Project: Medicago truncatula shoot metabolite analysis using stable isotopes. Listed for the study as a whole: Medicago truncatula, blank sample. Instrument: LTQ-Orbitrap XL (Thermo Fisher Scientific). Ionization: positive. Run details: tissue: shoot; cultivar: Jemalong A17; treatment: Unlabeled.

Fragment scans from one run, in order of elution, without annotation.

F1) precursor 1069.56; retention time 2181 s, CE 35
496.90 = 24%
747.05 = 18%
871.24 = 29%
881.46 = 22%
923.40 = 24%
952.95 = 27%
1008.53 = 18%
1017.62 = 77%
1018.56 = 27%
1027.60 = 100%

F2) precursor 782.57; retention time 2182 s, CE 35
455.46 = 6%
502.55 = 14%
520.58 = 9%
598.62 = 9%
599.61 = 7%
620.45 = 3%
722.40 = 100%
723.58 = 12%

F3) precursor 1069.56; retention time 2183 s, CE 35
423.21 = 18%
567.10 = 66%
581.37 = 25%
585.12 = 17%
725.24 = 38%
742.76 = 17%
795.50 = 23%
922.56 = 29%
923.29 = 100%
1051.16 = 22%

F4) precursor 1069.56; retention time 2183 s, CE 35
496.42 = 100%
597.32 = 34%
706.14 = 25%
787.54 = 37%
815.75 = 29%
853.44 = 52%
909.44 = 27%
1027.56 = 51%
1039.57 = 24%
1053.47 = 72%

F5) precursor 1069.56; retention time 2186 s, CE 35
584.81 = 38%
814.58 = 43%
831.84 = 46%
859.90 = 32%
973.34 = 62%
984.97 = 29%
985.81 = 32%
1027.73 = 100%
1035.34 = 42%
1053.57 = 39%

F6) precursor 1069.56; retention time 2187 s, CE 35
405.42 = 7%
423.35 = 36%
567.07 = 32%
581.45 = 32%
585.07 = 9%
725.09 = 60%
731.10 = 12%
743.12 = 32%
922.55 = 13%
923.17 = 100%

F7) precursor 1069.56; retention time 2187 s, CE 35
423.54 = 80%
567.49 = 53%
725.09 = 52%
725.87 = 93%
813.53 = 51%
924.36 = 51%
984.97 = 97%
1007.41 = 56%
1011.51 = 100%
1023.91 = 50%

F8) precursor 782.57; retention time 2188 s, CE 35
502.42 = 24%
520.52 = 8%
598.31 = 17%
599.61 = 6%
684.75 = 3%
722.34 = 100%
723.35 = 35%
763.99 = 10%

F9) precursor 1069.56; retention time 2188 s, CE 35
496.49 = 76%
497.12 = 39%
663.38 = 24%
839.75 = 29%
885.47 = 29%
907.66 = 25%
910.30 = 26%
924.31 = 50%
1027.49 = 100%
1028.47 = 81%

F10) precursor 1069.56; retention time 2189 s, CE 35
405.48 = 7%
423.44 = 28%
567.00 = 27%
581.44 = 24%
585.16 = 13%
725.15 = 59%
731.14 = 10%
742.91 = 27%
760.89 = 8%
923.03 = 100%

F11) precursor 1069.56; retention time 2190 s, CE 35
496.12 = 70%
679.66 = 44%
845.77 = 51%
868.74 = 85%
927.07 = 53%
986.20 = 56%
1009.58 = 100%
1023.35 = 77%
1024.79 = 41%
1026.46 = 81%

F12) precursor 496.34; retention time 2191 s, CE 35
184.05 = 30%
478.46 = 100%

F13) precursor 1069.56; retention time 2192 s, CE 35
423.37 = 32%
567.01 = 33%
581.36 = 29%
585.09 = 13%
725.14 = 55%
730.99 = 12%
742.44 = 8%
743.07 = 30%
922.58 = 11%
923.27 = 100%

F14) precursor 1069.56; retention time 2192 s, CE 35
577.21 = 40%
620.65 = 45%
731.39 = 30%
772.61 = 25%
805.07 = 30%
927.07 = 37%
1002.39 = 40%
1026.64 = 82%
1034.60 = 26%
1052.28 = 100%

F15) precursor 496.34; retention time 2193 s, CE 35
184.05 = 31%
478.40 = 100%

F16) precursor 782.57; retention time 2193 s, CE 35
502.48 = 46%
520.53 = 12%
598.74 = 11%
599.60 = 7%
721.31 = 15%
722.39 = 100%
723.47 = 30%
736.32 = 7%
761.71 = 5%
764.40 = 11%

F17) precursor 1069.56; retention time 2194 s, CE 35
423.39 = 30%
567.06 = 31%
581.38 = 26%
584.98 = 13%
725.06 = 61%
731.03 = 10%
742.33 = 8%
743.08 = 29%
760.87 = 10%
923.09 = 100%

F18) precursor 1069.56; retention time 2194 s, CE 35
771.39 = 100%
804.47 = 42%
894.67 = 72%
908.40 = 57%
960.22 = 46%
984.39 = 51%
1002.25 = 47%
1009.09 = 42%
1011.70 = 55%
1038.34 = 59%

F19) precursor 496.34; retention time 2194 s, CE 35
184.04 = 31%
478.46 = 100%

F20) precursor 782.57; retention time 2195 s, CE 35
502.39 = 24%
520.29 = 22%
598.52 = 10%
599.54 = 11%
721.79 = 27%
722.51 = 100%
723.50 = 32%
736.16 = 12%
737.64 = 8%
764.58 = 9%

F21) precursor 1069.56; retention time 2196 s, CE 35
423.34 = 30%
567.02 = 32%
581.35 = 31%
585.08 = 13%
724.67 = 10%
725.30 = 48%
731.20 = 13%
742.95 = 37%
761.05 = 9%
923.09 = 100%

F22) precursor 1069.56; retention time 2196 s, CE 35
614.45 = 42%
747.73 = 100%
773.37 = 73%
820.62 = 22%
854.73 = 35%
926.69 = 17%
955.23 = 31%
973.29 = 56%
990.52 = 39%
1034.39 = 22%

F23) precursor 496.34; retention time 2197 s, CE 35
184.14 = 32%
478.45 = 100%

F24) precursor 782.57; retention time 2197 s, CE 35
502.40 = 21%
520.43 = 36%
598.72 = 8%
599.52 = 10%
696.88 = 5%
716.01 = 5%
721.47 = 13%
722.44 = 100%
723.55 = 36%
764.44 = 10%

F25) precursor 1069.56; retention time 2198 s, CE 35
423.35 = 32%
441.25 = 8%
567.03 = 35%
581.43 = 33%
585.02 = 15%
725.13 = 58%
730.98 = 17%
743.08 = 37%
761.06 = 10%
923.04 = 100%

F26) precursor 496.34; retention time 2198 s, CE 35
184.07 = 29%
478.43 = 100%

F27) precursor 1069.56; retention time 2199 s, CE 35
576.98 = 33%
653.15 = 42%
915.19 = 83%
924.59 = 20%
941.01 = 26%
942.55 = 22%
995.08 = 100%
1012.30 = 37%
1024.57 = 22%
1026.44 = 41%

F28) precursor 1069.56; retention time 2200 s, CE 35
423.36 = 34%
566.98 = 40%
581.41 = 30%
584.90 = 15%
725.09 = 67%
731.26 = 13%
742.92 = 42%
760.91 = 10%
922.43 = 10%
923.08 = 100%

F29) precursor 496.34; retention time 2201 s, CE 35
184.05 = 30%
478.41 = 100%

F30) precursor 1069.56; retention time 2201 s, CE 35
395.13 = 13%
507.53 = 14%
618.09 = 22%
649.58 = 25%
691.48 = 34%
838.76 = 18%
941.58 = 32%
1007.47 = 16%
1027.07 = 17%
1052.08 = 100%

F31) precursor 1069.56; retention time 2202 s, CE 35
423.46 = 28%
441.34 = 7%
567.02 = 35%
581.36 = 28%
584.94 = 16%
725.08 = 63%
731.09 = 12%
743.05 = 35%
760.86 = 11%
923.04 = 100%

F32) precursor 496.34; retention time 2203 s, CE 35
184.14 = 30%
478.40 = 100%

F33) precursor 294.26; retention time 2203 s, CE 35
249.13 = 100%

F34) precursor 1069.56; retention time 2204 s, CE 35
496.38 = 34%
753.59 = 32%
886.08 = 40%
929.35 = 46%
940.70 = 42%
944.31 = 84%
994.88 = 100%
1024.02 = 60%
1033.92 = 60%
1052.40 = 58%

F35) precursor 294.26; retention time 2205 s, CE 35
172.98 = 4%
249.08 = 100%
250.09 = 4%

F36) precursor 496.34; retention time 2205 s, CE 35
184.08 = 30%
478.44 = 100%

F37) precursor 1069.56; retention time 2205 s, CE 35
549.66 = 26%
724.14 = 20%
731.51 = 43%
760.65 = 35%
906.97 = 26%
933.18 = 55%
938.79 = 51%
1005.99 = 100%
1022.79 = 31%
1025.46 = 60%

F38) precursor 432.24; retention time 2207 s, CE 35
267.16 = 5%
281.11 = 9%
369.21 = 6%
387.17 = 100%
388.23 = 13%

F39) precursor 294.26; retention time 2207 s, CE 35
173.08 = 3%
249.07 = 100%

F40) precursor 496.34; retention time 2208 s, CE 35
184.07 = 32%
478.44 = 100%

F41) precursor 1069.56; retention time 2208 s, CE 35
547.33 = 11%
725.84 = 15%
889.74 = 14%
891.62 = 9%
909.12 = 7%
940.45 = 15%
993.22 = 18%
1026.02 = 28%
1032.67 = 100%
1051.08 = 22%

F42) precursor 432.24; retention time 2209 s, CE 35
263.12 = 3%
267.12 = 3%
281.15 = 10%
369.24 = 7%
387.17 = 100%
388.21 = 16%

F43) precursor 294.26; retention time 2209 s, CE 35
173.12 = 4%
249.12 = 100%

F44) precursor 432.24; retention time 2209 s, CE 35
268.13 = 3%
281.14 = 5%
282.21 = 7%
370.27 = 7%
387.33 = 20%
388.14 = 100%

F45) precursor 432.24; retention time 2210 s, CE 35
263.11 = 4%
267.12 = 6%
281.12 = 9%
369.21 = 6%
387.13 = 100%
388.19 = 16%

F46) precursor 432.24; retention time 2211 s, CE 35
268.20 = 3%
281.12 = 5%
282.17 = 8%
370.24 = 7%
387.42 = 24%
388.22 = 100%

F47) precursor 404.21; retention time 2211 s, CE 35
387.09 = 100%

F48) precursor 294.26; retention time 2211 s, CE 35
249.09 = 100%

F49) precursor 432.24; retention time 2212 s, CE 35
263.07 = 4%
266.99 = 4%
281.15 = 10%
369.26 = 6%
387.14 = 100%
388.16 = 19%

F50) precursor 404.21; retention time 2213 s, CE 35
387.08 = 100%

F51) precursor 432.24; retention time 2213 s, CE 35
268.20 = 3%
281.19 = 6%
282.20 = 5%
370.19 = 6%
387.42 = 27%
388.22 = 100%

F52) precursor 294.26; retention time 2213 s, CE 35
249.13 = 100%

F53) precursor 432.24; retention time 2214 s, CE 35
267.10 = 5%
281.22 = 8%
369.20 = 6%
387.20 = 100%
388.15 = 14%

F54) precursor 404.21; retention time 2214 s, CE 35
387.09 = 100%

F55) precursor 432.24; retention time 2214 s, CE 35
268.07 = 4%
281.19 = 7%
282.11 = 6%
370.35 = 6%
387.38 = 24%
388.16 = 100%

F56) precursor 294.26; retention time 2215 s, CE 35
249.04 = 100%

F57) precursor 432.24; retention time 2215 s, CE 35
263.20 = 3%
267.02 = 5%
281.22 = 8%
369.22 = 7%
387.18 = 100%
388.16 = 14%

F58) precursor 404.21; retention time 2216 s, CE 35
387.13 = 100%

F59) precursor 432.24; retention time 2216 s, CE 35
268.12 = 3%
281.18 = 5%
282.09 = 7%
370.23 = 8%
387.32 = 22%
388.18 = 100%

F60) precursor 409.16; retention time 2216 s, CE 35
245.27 = 4%
287.18 = 4%
289.24 = 100%
358.38 = 7%
379.27 = 10%
390.52 = 12%
391.45 = 11%
